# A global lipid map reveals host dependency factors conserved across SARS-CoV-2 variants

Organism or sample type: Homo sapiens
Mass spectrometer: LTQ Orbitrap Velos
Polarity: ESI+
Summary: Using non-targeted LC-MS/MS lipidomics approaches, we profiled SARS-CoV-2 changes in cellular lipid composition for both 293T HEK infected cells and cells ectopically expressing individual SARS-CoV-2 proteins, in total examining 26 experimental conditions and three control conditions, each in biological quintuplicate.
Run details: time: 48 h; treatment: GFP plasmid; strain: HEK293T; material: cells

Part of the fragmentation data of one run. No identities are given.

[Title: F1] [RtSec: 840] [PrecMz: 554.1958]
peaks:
mz = 537.492, intensity = 1000
mz = 536.508, intensity = 776
mz = 380.406, intensity = 596
mz = 287.269, intensity = 394
mz = 341.411, intensity = 295
mz = 312.729, intensity = 281
mz = 322.160, intensity = 218
mz = 468.158, intensity = 167
mz = 268.267, intensity = 164
mz = 469.210, intensity = 138
mz = 545.607, intensity = 131
mz = 506.490, intensity = 120
mz = 467.397, intensity = 101
mz = 133.066, intensity = 78
mz = 496.282, intensity = 76
mz = 333.226, intensity = 70
mz = 311.351, intensity = 68
mz = 382.436, intensity = 63
mz = 426.299, intensity = 62
mz = 494.040, intensity = 60
mz = 265.176, intensity = 59
mz = 268.890, intensity = 55

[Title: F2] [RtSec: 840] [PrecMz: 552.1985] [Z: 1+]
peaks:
mz = 392.171, intensity = 1000
mz = 476.275, intensity = 965
mz = 421.025, intensity = 949
mz = 435.711, intensity = 927
mz = 311.278, intensity = 901
mz = 480.473, intensity = 893
mz = 370.333, intensity = 880
mz = 146.056, intensity = 802

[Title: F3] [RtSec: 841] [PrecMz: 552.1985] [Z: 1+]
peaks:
mz = 535.556, intensity = 1000
mz = 534.597, intensity = 987
mz = 494.952, intensity = 473
mz = 533.872, intensity = 461
mz = 429.287, intensity = 437
mz = 470.388, intensity = 416
mz = 324.218, intensity = 375
mz = 420.722, intensity = 351
mz = 494.247, intensity = 337
mz = 240.254, intensity = 252
mz = 469.489, intensity = 217
mz = 496.474, intensity = 198
mz = 351.415, intensity = 190
mz = 506.701, intensity = 170
mz = 283.209, intensity = 161
mz = 299.240, intensity = 151
mz = 296.172, intensity = 134
mz = 445.290, intensity = 116
mz = 360.337, intensity = 115
mz = 365.440, intensity = 104
mz = 480.784, intensity = 103
mz = 165.077, intensity = 95

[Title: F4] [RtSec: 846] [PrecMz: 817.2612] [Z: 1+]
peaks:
mz = 799.587, intensity = 1000
mz = 800.588, intensity = 232
mz = 505.346, intensity = 183
mz = 759.128, intensity = 131
mz = 757.574, intensity = 130
mz = 487.202, intensity = 119
mz = 798.204, intensity = 107
mz = 433.328, intensity = 100
mz = 435.085, intensity = 84
mz = 696.742, intensity = 78
mz = 756.454, intensity = 74
mz = 415.305, intensity = 73
mz = 437.333, intensity = 68
mz = 614.749, intensity = 66
mz = 694.489, intensity = 65
mz = 699.284, intensity = 63
mz = 353.226, intensity = 56
mz = 685.599, intensity = 54
mz = 733.474, intensity = 54
mz = 535.500, intensity = 52
mz = 558.492, intensity = 50
mz = 679.812, intensity = 49

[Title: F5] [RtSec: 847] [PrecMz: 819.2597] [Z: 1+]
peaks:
mz = 800.625, intensity = 1000
mz = 801.702, intensity = 424
mz = 784.684, intensity = 348
mz = 481.185, intensity = 328
mz = 184.080, intensity = 256
mz = 785.752, intensity = 232
mz = 459.310, intensity = 200
mz = 773.553, intensity = 94
mz = 507.325, intensity = 86
mz = 731.709, intensity = 81
mz = 620.476, intensity = 74
mz = 506.470, intensity = 69
mz = 634.615, intensity = 68
mz = 692.673, intensity = 67
mz = 677.516, intensity = 64
mz = 641.409, intensity = 53
mz = 784.050, intensity = 53
mz = 431.248, intensity = 50
mz = 481.907, intensity = 42
mz = 678.892, intensity = 41
mz = 361.333, intensity = 41
mz = 522.428, intensity = 40

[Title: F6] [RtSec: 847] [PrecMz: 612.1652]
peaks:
mz = 355.071, intensity = 1000
mz = 299.063, intensity = 720
mz = 223.064, intensity = 554
mz = 412.249, intensity = 454
mz = 241.217, intensity = 386
mz = 281.052, intensity = 258
mz = 297.083, intensity = 217
mz = 594.419, intensity = 156
mz = 371.102, intensity = 86
mz = 225.044, intensity = 76
mz = 373.078, intensity = 33
mz = 430.263, intensity = 31

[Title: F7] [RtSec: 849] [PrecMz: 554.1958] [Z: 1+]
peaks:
mz = 373.159, intensity = 1000
mz = 447.213, intensity = 753
mz = 537.570, intensity = 573
mz = 372.248, intensity = 514
mz = 371.174, intensity = 282
mz = 536.497, intensity = 246
mz = 357.168, intensity = 218
mz = 445.326, intensity = 177
mz = 535.767, intensity = 170
mz = 510.388, intensity = 132
mz = 223.155, intensity = 124
mz = 221.105, intensity = 107
mz = 494.345, intensity = 98
mz = 446.225, intensity = 94
mz = 472.399, intensity = 73
mz = 469.126, intensity = 65
mz = 387.412, intensity = 65
mz = 355.284, intensity = 64
mz = 448.087, intensity = 48
mz = 377.137, intensity = 43
mz = 484.555, intensity = 41
mz = 279.258, intensity = 40

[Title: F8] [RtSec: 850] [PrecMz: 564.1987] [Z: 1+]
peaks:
mz = 371.280, intensity = 1000
mz = 369.423, intensity = 822
mz = 547.402, intensity = 755
mz = 445.235, intensity = 608
mz = 546.618, intensity = 322
mz = 355.150, intensity = 205
mz = 433.805, intensity = 199
mz = 223.098, intensity = 110
mz = 423.456, intensity = 88
mz = 506.534, intensity = 86
mz = 545.669, intensity = 73
mz = 436.328, intensity = 73
mz = 535.594, intensity = 65
mz = 480.443, intensity = 55
mz = 431.478, intensity = 55
mz = 226.992, intensity = 54
mz = 221.177, intensity = 50
mz = 177.149, intensity = 50
mz = 548.040, intensity = 49
mz = 519.480, intensity = 46
mz = 492.398, intensity = 42
mz = 450.413, intensity = 42

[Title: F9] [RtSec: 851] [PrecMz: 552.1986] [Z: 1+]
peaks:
mz = 371.106, intensity = 1000
mz = 445.067, intensity = 452
mz = 221.067, intensity = 133
mz = 355.182, intensity = 122
mz = 535.571, intensity = 39
mz = 371.714, intensity = 38

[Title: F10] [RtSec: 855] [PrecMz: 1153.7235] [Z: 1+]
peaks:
mz = 1135.894, intensity = 1000
mz = 1093.602, intensity = 984
mz = 1002.501, intensity = 950
mz = 1123.872, intensity = 940
mz = 854.023, intensity = 680
mz = 287.274, intensity = 599
mz = 771.048, intensity = 599
mz = 837.060, intensity = 599
mz = 1122.493, intensity = 519
mz = 1068.750, intensity = 478
mz = 603.769, intensity = 442
mz = 862.780, intensity = 395
mz = 846.542, intensity = 394
mz = 1104.930, intensity = 389
mz = 1070.804, intensity = 358
mz = 1099.721, intensity = 344
mz = 865.589, intensity = 333
mz = 1042.602, intensity = 302
mz = 1081.894, intensity = 271
mz = 792.776, intensity = 263
mz = 986.557, intensity = 250
mz = 682.985, intensity = 229

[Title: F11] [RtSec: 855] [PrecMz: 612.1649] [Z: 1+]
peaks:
mz = 355.071, intensity = 1000
mz = 299.063, intensity = 938
mz = 223.064, intensity = 629
mz = 412.249, intensity = 399
mz = 241.217, intensity = 379
mz = 281.052, intensity = 367
mz = 297.082, intensity = 116
mz = 285.011, intensity = 109
mz = 225.044, intensity = 103
mz = 149.046, intensity = 73
mz = 594.420, intensity = 65
mz = 167.056, intensity = 56
mz = 91.058, intensity = 53
mz = 371.104, intensity = 51
mz = 410.432, intensity = 37
mz = 508.252, intensity = 32
mz = 216.793, intensity = 31
mz = 282.999, intensity = 30

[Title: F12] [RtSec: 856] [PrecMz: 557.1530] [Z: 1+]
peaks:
mz = 539.583, intensity = 1000
mz = 540.558, intensity = 400
mz = 538.521, intensity = 400
mz = 374.314, intensity = 321
mz = 439.359, intensity = 265
mz = 437.118, intensity = 250
mz = 374.962, intensity = 248
mz = 475.064, intensity = 228
mz = 446.713, intensity = 218
mz = 513.314, intensity = 203
mz = 499.268, intensity = 172
mz = 325.251, intensity = 164
mz = 370.950, intensity = 158
mz = 383.142, intensity = 145
mz = 469.467, intensity = 134
mz = 386.257, intensity = 132
mz = 358.145, intensity = 131
mz = 498.242, intensity = 114
mz = 311.313, intensity = 102
mz = 312.354, intensity = 100
mz = 407.019, intensity = 99
mz = 509.603, intensity = 98

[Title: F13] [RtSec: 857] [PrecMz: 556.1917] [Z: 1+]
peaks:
mz = 539.592, intensity = 1000
mz = 375.131, intensity = 774
mz = 538.534, intensity = 536
mz = 537.611, intensity = 454
mz = 372.654, intensity = 408
mz = 448.341, intensity = 334
mz = 482.385, intensity = 277
mz = 449.150, intensity = 267
mz = 371.667, intensity = 266
mz = 374.220, intensity = 244
mz = 474.234, intensity = 236
mz = 447.062, intensity = 201
mz = 255.205, intensity = 159
mz = 196.154, intensity = 133
mz = 455.416, intensity = 122
mz = 264.301, intensity = 121
mz = 336.368, intensity = 109
mz = 521.631, intensity = 109
mz = 253.312, intensity = 107
mz = 437.720, intensity = 106
mz = 284.085, intensity = 104
mz = 283.284, intensity = 103

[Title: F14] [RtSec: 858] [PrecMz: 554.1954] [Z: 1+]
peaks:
mz = 373.131, intensity = 1000
mz = 447.093, intensity = 752
mz = 371.176, intensity = 390
mz = 372.114, intensity = 384
mz = 354.991, intensity = 190
mz = 519.071, intensity = 155
mz = 357.145, intensity = 151
mz = 537.581, intensity = 142
mz = 446.224, intensity = 142
mz = 223.096, intensity = 106
mz = 239.043, intensity = 97
mz = 536.759, intensity = 86
mz = 511.423, intensity = 58
mz = 287.241, intensity = 52
mz = 535.522, intensity = 49
mz = 480.560, intensity = 43
mz = 431.123, intensity = 37
mz = 341.352, intensity = 35
mz = 285.140, intensity = 33

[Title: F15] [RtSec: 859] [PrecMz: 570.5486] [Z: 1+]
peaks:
mz = 272.283, intensity = 1000
mz = 225.174, intensity = 352
mz = 553.448, intensity = 217
mz = 371.236, intensity = 77
mz = 135.102, intensity = 73
mz = 153.006, intensity = 72
mz = 137.075, intensity = 66
mz = 552.457, intensity = 66
mz = 123.039, intensity = 49
mz = 207.216, intensity = 40
mz = 151.165, intensity = 35

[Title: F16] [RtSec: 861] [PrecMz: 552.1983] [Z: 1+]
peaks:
mz = 268.263, intensity = 1000
mz = 463.274, intensity = 847
mz = 267.953, intensity = 613
mz = 202.802, intensity = 566
mz = 358.087, intensity = 542
mz = 326.866, intensity = 524
mz = 110.134, intensity = 511
mz = 209.940, intensity = 479

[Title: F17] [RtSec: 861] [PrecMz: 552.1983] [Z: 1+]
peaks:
mz = 371.090, intensity = 1000
mz = 445.085, intensity = 358
mz = 535.450, intensity = 270
mz = 311.261, intensity = 184
mz = 221.014, intensity = 137
mz = 354.934, intensity = 62
mz = 534.215, intensity = 55
mz = 466.862, intensity = 44
mz = 239.268, intensity = 42
mz = 316.230, intensity = 37
mz = 494.605, intensity = 31
mz = 382.438, intensity = 31

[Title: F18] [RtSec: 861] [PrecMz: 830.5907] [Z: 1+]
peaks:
mz = 570.648, intensity = 1000
mz = 645.702, intensity = 958
mz = 771.802, intensity = 940
mz = 571.666, intensity = 607
mz = 812.004, intensity = 500
mz = 813.762, intensity = 444
mz = 743.692, intensity = 435
mz = 745.484, intensity = 372
mz = 751.874, intensity = 328
mz = 623.774, intensity = 267
mz = 812.925, intensity = 255
mz = 742.600, intensity = 245
mz = 547.927, intensity = 232
mz = 798.383, intensity = 219
mz = 765.568, intensity = 216
mz = 821.578, intensity = 204
mz = 806.322, intensity = 194
mz = 417.086, intensity = 193
mz = 778.678, intensity = 186
mz = 664.665, intensity = 175
mz = 769.177, intensity = 169
mz = 750.051, intensity = 169

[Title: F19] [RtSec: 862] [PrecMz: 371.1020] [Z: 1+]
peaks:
mz = 355.081, intensity = 1000
mz = 259.106, intensity = 149
mz = 129.054, intensity = 111
mz = 353.339, intensity = 80
mz = 147.031, intensity = 66
mz = 241.279, intensity = 53
mz = 352.396, intensity = 52
mz = 268.268, intensity = 35

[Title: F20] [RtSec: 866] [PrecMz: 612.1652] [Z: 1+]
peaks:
mz = 355.070, intensity = 1000
mz = 299.063, intensity = 840
mz = 223.064, intensity = 832
mz = 412.249, intensity = 428
mz = 241.216, intensity = 387
mz = 281.052, intensity = 294
mz = 285.011, intensity = 163
mz = 225.043, intensity = 155
mz = 268.304, intensity = 103
mz = 585.979, intensity = 75
mz = 493.974, intensity = 74
mz = 551.475, intensity = 74
mz = 324.008, intensity = 73
mz = 437.831, intensity = 73
mz = 370.434, intensity = 73
mz = 385.310, intensity = 70
mz = 121.102, intensity = 69
mz = 259.827, intensity = 67
mz = 449.197, intensity = 66
mz = 395.691, intensity = 66
mz = 421.031, intensity = 64
mz = 189.155, intensity = 63

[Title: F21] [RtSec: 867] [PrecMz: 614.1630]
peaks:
mz = 596.665, intensity = 1000
mz = 597.347, intensity = 966
mz = 595.370, intensity = 639
mz = 299.105, intensity = 547
mz = 281.133, intensity = 395
mz = 283.163, intensity = 394
mz = 357.092, intensity = 361
mz = 297.034, intensity = 332
mz = 373.075, intensity = 326
mz = 282.119, intensity = 265
mz = 298.216, intensity = 251
mz = 355.098, intensity = 211
mz = 356.119, intensity = 205
mz = 371.222, intensity = 197
mz = 507.159, intensity = 124
mz = 301.112, intensity = 98
mz = 372.140, intensity = 86
mz = 413.424, intensity = 76
mz = 300.322, intensity = 71
mz = 375.110, intensity = 69
mz = 415.384, intensity = 68
mz = 553.598, intensity = 39

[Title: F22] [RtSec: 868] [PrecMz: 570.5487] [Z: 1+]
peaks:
mz = 272.266, intensity = 1000
mz = 225.204, intensity = 573
mz = 553.489, intensity = 264
mz = 254.273, intensity = 236
mz = 328.329, intensity = 155
mz = 496.495, intensity = 126
mz = 149.044, intensity = 83
mz = 552.579, intensity = 82
mz = 135.094, intensity = 76
mz = 121.133, intensity = 63
mz = 371.315, intensity = 51
mz = 151.108, intensity = 47
mz = 207.198, intensity = 45
mz = 283.251, intensity = 43
mz = 123.139, intensity = 38
mz = 512.490, intensity = 37
mz = 153.099, intensity = 34

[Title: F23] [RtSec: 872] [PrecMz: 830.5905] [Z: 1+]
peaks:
mz = 571.601, intensity = 1000
mz = 813.554, intensity = 761
mz = 645.670, intensity = 716
mz = 743.713, intensity = 664
mz = 771.677, intensity = 664
mz = 705.285, intensity = 583
mz = 812.763, intensity = 535
mz = 549.570, intensity = 494
mz = 748.389, intensity = 471
mz = 595.660, intensity = 460
mz = 808.608, intensity = 456
mz = 474.443, intensity = 443
mz = 785.563, intensity = 400
mz = 623.042, intensity = 376
mz = 348.373, intensity = 314
mz = 747.410, intensity = 301
mz = 819.319, intensity = 292
mz = 504.295, intensity = 291
mz = 524.443, intensity = 287
mz = 268.054, intensity = 287
mz = 746.381, intensity = 271
mz = 283.126, intensity = 259

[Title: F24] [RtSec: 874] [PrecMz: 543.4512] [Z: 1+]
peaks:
mz = 344.258, intensity = 1000
mz = 316.270, intensity = 864
mz = 317.307, intensity = 174
mz = 345.270, intensity = 140
mz = 525.644, intensity = 112
mz = 526.529, intensity = 103
mz = 485.321, intensity = 54
mz = 445.351, intensity = 53
mz = 528.207, intensity = 50
mz = 497.430, intensity = 44
mz = 426.993, intensity = 43
mz = 458.201, intensity = 38
mz = 515.947, intensity = 34
mz = 275.270, intensity = 30

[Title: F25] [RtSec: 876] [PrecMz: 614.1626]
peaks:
mz = 597.412, intensity = 1000
mz = 596.506, intensity = 937
mz = 595.617, intensity = 590
mz = 357.201, intensity = 303
mz = 415.367, intensity = 302
mz = 297.093, intensity = 282
mz = 283.040, intensity = 214
mz = 299.058, intensity = 180
mz = 355.088, intensity = 179
mz = 584.455, intensity = 175
mz = 366.348, intensity = 164
mz = 298.174, intensity = 148
mz = 554.490, intensity = 145
mz = 353.299, intensity = 137
mz = 281.209, intensity = 137
mz = 572.048, intensity = 127
mz = 556.454, intensity = 126
mz = 356.191, intensity = 121
mz = 414.485, intensity = 103
mz = 532.505, intensity = 103
mz = 529.210, intensity = 101
mz = 413.332, intensity = 95

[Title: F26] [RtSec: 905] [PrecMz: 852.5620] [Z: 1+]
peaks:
mz = 184.074, intensity = 1000
mz = 286.991, intensity = 586
mz = 765.443, intensity = 161
mz = 506.369, intensity = 46
mz = 435.883, intensity = 46
mz = 490.548, intensity = 43
mz = 595.868, intensity = 43
mz = 471.748, intensity = 42
mz = 841.633, intensity = 41
mz = 206.196, intensity = 40
mz = 831.434, intensity = 39
mz = 128.959, intensity = 36
mz = 390.136, intensity = 36
mz = 347.106, intensity = 36
mz = 277.266, intensity = 35
mz = 95.039, intensity = 34

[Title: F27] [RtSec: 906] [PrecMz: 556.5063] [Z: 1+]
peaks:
mz = 498.480, intensity = 1000
mz = 539.569, intensity = 191
mz = 538.693, intensity = 155
mz = 497.849, intensity = 101
mz = 537.825, intensity = 53
mz = 547.724, intensity = 49

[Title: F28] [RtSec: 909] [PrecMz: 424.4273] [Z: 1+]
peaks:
mz = 407.399, intensity = 1000
mz = 301.296, intensity = 806
mz = 225.213, intensity = 387
mz = 406.389, intensity = 275
mz = 364.324, intensity = 172
mz = 366.450, intensity = 127
mz = 415.379, intensity = 104
mz = 365.305, intensity = 94
mz = 123.141, intensity = 76
mz = 277.117, intensity = 70
mz = 374.449, intensity = 68
mz = 368.281, intensity = 64
mz = 211.243, intensity = 59
mz = 392.264, intensity = 50
mz = 288.304, intensity = 47
mz = 254.299, intensity = 46
mz = 131.173, intensity = 43
mz = 282.145, intensity = 39
mz = 343.191, intensity = 38
mz = 367.355, intensity = 37
mz = 251.069, intensity = 36

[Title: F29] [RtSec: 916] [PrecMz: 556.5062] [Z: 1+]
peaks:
mz = 498.310, intensity = 1000
mz = 539.445, intensity = 453
mz = 538.579, intensity = 265
mz = 258.239, intensity = 255
mz = 371.238, intensity = 164
mz = 460.669, intensity = 144
mz = 547.629, intensity = 107
mz = 356.393, intensity = 95
mz = 495.688, intensity = 84
mz = 520.859, intensity = 64
mz = 537.494, intensity = 63
mz = 464.713, intensity = 54
mz = 121.164, intensity = 52
mz = 471.122, intensity = 48
mz = 499.247, intensity = 45
mz = 268.335, intensity = 44
mz = 260.310, intensity = 40
mz = 312.266, intensity = 40
mz = 540.335, intensity = 35
mz = 510.515, intensity = 34
mz = 384.450, intensity = 34
mz = 149.180, intensity = 31

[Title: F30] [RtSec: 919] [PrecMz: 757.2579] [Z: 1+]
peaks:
mz = 207.999, intensity = 1000
mz = 120.967, intensity = 192
mz = 550.496, intensity = 180
mz = 549.491, intensity = 152
mz = 573.460, intensity = 128
mz = 571.473, intensity = 94
mz = 658.505, intensity = 88
mz = 184.074, intensity = 54
mz = 207.836, intensity = 52
mz = 373.175, intensity = 51
mz = 734.353, intensity = 50
mz = 303.875, intensity = 47
mz = 148.163, intensity = 45
mz = 238.892, intensity = 44
mz = 637.152, intensity = 44
mz = 153.923, intensity = 44
mz = 741.164, intensity = 43
mz = 155.067, intensity = 42
mz = 346.829, intensity = 42
mz = 222.956, intensity = 41
mz = 126.876, intensity = 39
mz = 142.942, intensity = 38
